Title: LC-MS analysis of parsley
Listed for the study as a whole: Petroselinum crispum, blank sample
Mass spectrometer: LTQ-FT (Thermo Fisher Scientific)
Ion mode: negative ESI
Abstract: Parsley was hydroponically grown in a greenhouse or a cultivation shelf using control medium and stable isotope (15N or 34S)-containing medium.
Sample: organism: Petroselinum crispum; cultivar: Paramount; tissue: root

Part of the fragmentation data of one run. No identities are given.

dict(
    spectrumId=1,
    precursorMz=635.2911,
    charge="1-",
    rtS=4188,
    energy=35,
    ions=[(506.3431,2),(361.3625,5),(360.2648,12),(359.3335,6),(277.1775,9),(276.1277,40),(275.0647,100),(259.0530,2),(258.0460,10),(257.0392,24),(213.1023,6),(181.0276,3)]
)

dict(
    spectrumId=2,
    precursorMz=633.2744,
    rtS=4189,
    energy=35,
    ions=[(616.0598,100),(578.3779,26),(479.1592,22),(275.0321,81),(274.3033,46),(273.0911,71),(256.1789,33),(255.2253,29)]
)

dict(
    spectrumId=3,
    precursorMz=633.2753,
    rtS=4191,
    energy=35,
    ions=[(591.4128,34),(503.1109,100),(500.2660,23),(275.1689,36)]
)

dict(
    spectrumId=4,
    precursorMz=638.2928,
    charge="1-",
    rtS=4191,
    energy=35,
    ions=[(508.3213,6),(362.3246,14),(361.2736,15),(360.3930,7),(311.1301,2),(278.1623,5),(277.1886,27),(276.1027,50),(275.0722,100),(259.1463,7),(258.1392,15),(257.1846,23),(213.9813,4),(199.1803,4),(181.9569,3),(181.0770,2)]
)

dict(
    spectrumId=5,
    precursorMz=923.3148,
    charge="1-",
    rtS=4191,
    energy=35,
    ions=[(905.0286,12),(875.3770,9),(781.2808,7),(727.2798,100),(725.3287,4),(533.1846,3),(501.1223,2)]
)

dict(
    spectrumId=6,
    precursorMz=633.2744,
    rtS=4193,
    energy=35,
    ions=[(615.3563,100),(577.2357,27),(488.0822,51),(475.5201,23),(275.0948,22),(274.1411,29)]
)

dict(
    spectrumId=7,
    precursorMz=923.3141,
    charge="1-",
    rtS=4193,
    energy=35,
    ions=[(905.1720,11),(875.3319,10),(781.2995,5),(727.3561,100),(725.3715,5),(709.2716,2),(551.2985,3),(501.2771,2)]
)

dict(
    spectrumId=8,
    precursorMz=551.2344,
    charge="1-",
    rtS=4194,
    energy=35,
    ions=[(533.1456,40),(517.4089,16),(514.3825,6),(507.3680,22),(505.1567,5),(490.7161,6),(455.2015,18),(441.4432,8),(421.2766,5),(399.3792,8),(383.3551,5),(373.3169,7),(351.0299,6),(343.1210,5),(317.2229,6),(315.2921,4),(313.1954,42),(309.1867,100),(299.2019,6),(291.0898,59),(257.0989,31),(213.2044,8)]
)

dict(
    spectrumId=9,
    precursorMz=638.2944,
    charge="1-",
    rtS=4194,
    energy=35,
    ions=[(620.3985,2),(619.4918,2),(574.1003,3),(556.2091,2),(508.3273,3),(362.3333,10),(361.3040,9),(360.4285,6),(311.9889,4),(277.9814,11),(277.1284,28),(276.0972,67),(275.1036,100),(259.0130,7),(258.1477,14),(256.9723,20),(213.1935,8),(181.0207,5)]
)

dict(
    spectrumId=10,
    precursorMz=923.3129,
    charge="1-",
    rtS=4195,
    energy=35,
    ions=[(905.0732,11),(875.3213,7),(781.3734,4),(727.2868,100),(725.2075,4),(551.3484,4),(501.1284,2)]
)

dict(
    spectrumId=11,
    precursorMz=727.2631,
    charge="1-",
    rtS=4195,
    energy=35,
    ions=[(709.2745,26),(693.2569,45),(683.3449,44),(680.6270,18),(664.9995,11),(639.4379,12),(631.5476,12),(597.2476,15),(485.2728,100),(484.3949,15),(467.3059,19),(451.1257,37),(450.2568,14),(433.1004,25),(407.2964,78),(406.3151,15),(399.0789,10),(389.2001,23),(387.3336,10),(373.3031,12),(363.1245,16),(355.2453,15)]
)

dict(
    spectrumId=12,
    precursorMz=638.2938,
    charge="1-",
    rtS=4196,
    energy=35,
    ions=[(509.9381,4),(507.3073,3),(506.0928,3),(362.3252,15),(361.4001,20),(310.0467,4),(278.1150,13),(277.0272,26),(276.1507,89),(275.0826,100),(273.9274,2),(259.1837,10),(258.0328,23),(257.1195,20),(214.1047,6),(212.9396,4),(199.1196,3),(181.1179,7)]
)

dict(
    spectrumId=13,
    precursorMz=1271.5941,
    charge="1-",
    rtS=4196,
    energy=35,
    ions=[(1252.8784,39),(1175.2565,66),(1114.3777,97),(1097.1509,23),(1034.2925,100),(1029.6899,41),(948.1642,72),(890.6444,68),(793.6546,29)]
)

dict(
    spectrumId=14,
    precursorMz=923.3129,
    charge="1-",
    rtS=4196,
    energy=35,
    ions=[(906.1484,7),(905.2516,10),(876.3335,8),(875.3271,5),(782.4178,6),(781.3396,5),(728.2807,63),(727.2697,100),(725.3265,4),(552.2970,2),(551.2868,4),(501.3805,3)]
)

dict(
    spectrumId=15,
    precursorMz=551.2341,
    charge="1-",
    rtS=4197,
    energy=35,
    ions=[(534.1978,9),(518.3479,20),(517.6740,7),(508.2628,33),(506.0611,6),(500.3423,11),(474.4434,9),(473.6765,12),(456.3556,14),(386.1731,6),(352.2207,10),(344.2941,9),(310.1231,72),(309.0866,100),(292.0711,25),(291.1267,29),(276.0520,7),(258.1221,19),(257.1079,23),(221.9795,7),(181.9579,7),(181.1478,6)]
)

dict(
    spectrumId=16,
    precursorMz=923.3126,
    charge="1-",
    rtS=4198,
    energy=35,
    ions=[(906.2143,14),(905.2431,7),(876.3061,9),(875.3496,5),(782.2664,9),(781.3144,4),(728.3170,100),(727.3014,59),(726.6509,12),(712.1123,2),(551.2593,2),(533.1729,3),(501.9894,3),(501.2798,2)]
)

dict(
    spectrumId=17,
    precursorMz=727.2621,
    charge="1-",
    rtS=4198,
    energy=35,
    ions=[(709.2319,29),(693.3468,52),(683.3698,45),(682.5195,14),(649.3333,33),(639.4102,9),(559.5635,11),(485.2822,100),(484.0494,15),(467.2504,19),(451.2700,46),(441.3154,13),(433.1802,25),(417.3898,12),(407.2579,82),(406.2870,15),(389.2167,42),(373.1156,20),(355.1909,17),(345.2410,12),(329.2565,8),(233.1881,14)]
)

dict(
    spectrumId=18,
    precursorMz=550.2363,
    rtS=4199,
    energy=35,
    ions=[(533.3795,100),(532.4122,77),(520.1160,90),(514.7770,14),(506.1130,40),(498.5170,68),(489.7426,11),(488.6934,26),(468.9779,80),(454.4191,68),(405.3160,49),(308.1353,95),(293.1449,7),(290.1293,29),(283.0807,22),(256.3091,73),(245.8131,36),(219.8320,47),(213.1497,17),(177.0748,25)]
)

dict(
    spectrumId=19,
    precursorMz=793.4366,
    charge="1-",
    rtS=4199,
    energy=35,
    ions=[(733.6497,18),(732.5381,28),(731.6999,6),(615.4790,53),(614.5134,100),(613.5170,25),(589.5336,9),(588.4671,12),(571.5577,9),(570.5684,15),(569.7098,8),(553.5395,4),(552.5874,8),(538.2007,6),(525.5761,18),(524.4785,50),(523.4625,15),(457.3294,8),(456.4348,20),(455.4489,10),(454.3476,9),(453.4111,4)]
)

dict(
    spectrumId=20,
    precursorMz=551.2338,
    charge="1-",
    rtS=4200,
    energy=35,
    ions=[(534.3986,15),(533.4663,21),(518.3726,40),(517.3047,25),(508.3703,33),(507.2313,16),(500.4950,15),(474.4294,14),(456.3457,17),(455.2062,12),(429.4213,8),(385.1638,14),(351.2508,10),(343.2274,8),(310.0887,42),(309.0706,100),(292.0859,15),(291.0420,40),(275.1734,13),(258.1753,13),(257.1505,40),(181.0388,10)]
)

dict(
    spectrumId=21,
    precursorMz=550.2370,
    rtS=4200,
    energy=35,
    ions=[(532.0352,100),(516.4362,61),(371.3475,19)]
)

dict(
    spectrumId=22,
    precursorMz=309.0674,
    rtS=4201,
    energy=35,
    ions=[(291.1736,59),(290.2171,4),(275.0909,100),(257.0628,82),(256.0026,2),(213.0822,5),(181.1102,9),(178.9370,9),(161.0424,9),(145.1057,8),(128.9904,7)]
)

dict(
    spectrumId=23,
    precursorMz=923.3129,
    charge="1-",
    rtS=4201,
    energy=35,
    ions=[(906.2452,6),(905.1317,10),(876.2947,3),(875.1630,4),(781.2398,5),(728.2782,44),(727.2816,100),(725.6000,2),(681.2634,2),(551.2857,4)]
)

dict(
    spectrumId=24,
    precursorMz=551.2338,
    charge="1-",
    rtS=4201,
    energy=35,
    ions=[(535.2554,16),(519.3293,19),(517.3237,19),(509.3730,24),(501.3059,8),(473.3648,9),(457.1972,11),(387.2953,9),(345.2571,7),(344.3284,12),(311.2161,100),(310.2260,47),(309.1825,40),(293.1728,46),(292.2129,20),(291.1583,37),(275.2495,11),(259.1490,16),(258.0461,16),(257.1400,44),(214.9285,7),(180.8611,9)]
)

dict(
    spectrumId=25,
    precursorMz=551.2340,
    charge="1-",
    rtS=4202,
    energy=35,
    ions=[(534.3223,15),(533.3345,13),(518.4201,26),(517.4229,32),(508.3887,29),(500.3326,16),(499.3224,8),(474.1830,32),(456.4042,18),(386.0564,7),(385.2490,10),(343.9965,13),(310.1309,54),(309.1874,100),(292.1013,30),(291.1140,50),(275.1046,13),(258.0674,21),(257.0555,30),(256.0726,10),(213.0643,9),(181.0331,9)]
)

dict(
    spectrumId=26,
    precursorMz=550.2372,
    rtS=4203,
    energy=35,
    ions=[(474.4147,100),(448.5466,37),(309.0045,7),(290.3944,14)]
)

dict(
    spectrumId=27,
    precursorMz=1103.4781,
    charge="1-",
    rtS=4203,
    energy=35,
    ions=[(1085.6340,100),(1073.4304,44),(1067.3962,17),(1059.3672,42),(987.4573,10),(965.4969,16),(921.3267,41),(909.5859,32),(889.4117,6),(875.0704,22),(845.4332,14),(728.9261,16),(695.1619,40),(535.3622,32),(534.2670,37),(369.3462,10)]
)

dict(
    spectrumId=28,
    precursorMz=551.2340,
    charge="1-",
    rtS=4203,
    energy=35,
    ions=[(535.4792,18),(534.1686,15),(519.3471,27),(518.3724,21),(517.2632,12),(509.3074,26),(508.3189,11),(473.3366,10),(457.4006,14),(387.1547,12),(386.1159,10),(345.2043,10),(311.1813,100),(310.1180,64),(309.0820,55),(293.0764,58),(292.0919,38),(291.0702,33),(275.0688,11),(259.2582,11),(257.1626,72),(181.0815,10)]
)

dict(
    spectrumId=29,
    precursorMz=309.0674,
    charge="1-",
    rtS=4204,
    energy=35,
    ions=[(291.0104,70),(275.1873,100),(274.3386,11),(257.0266,92),(213.1859,4),(180.9637,9),(179.0932,11),(161.0245,11),(145.0444,9),(128.9584,9)]
)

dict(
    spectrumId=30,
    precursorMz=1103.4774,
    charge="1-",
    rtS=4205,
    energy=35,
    ions=[(1085.6276,39),(961.3339,25),(906.1174,63),(898.3042,47),(889.5541,100),(827.4996,25),(655.4062,53),(399.0602,65)]
)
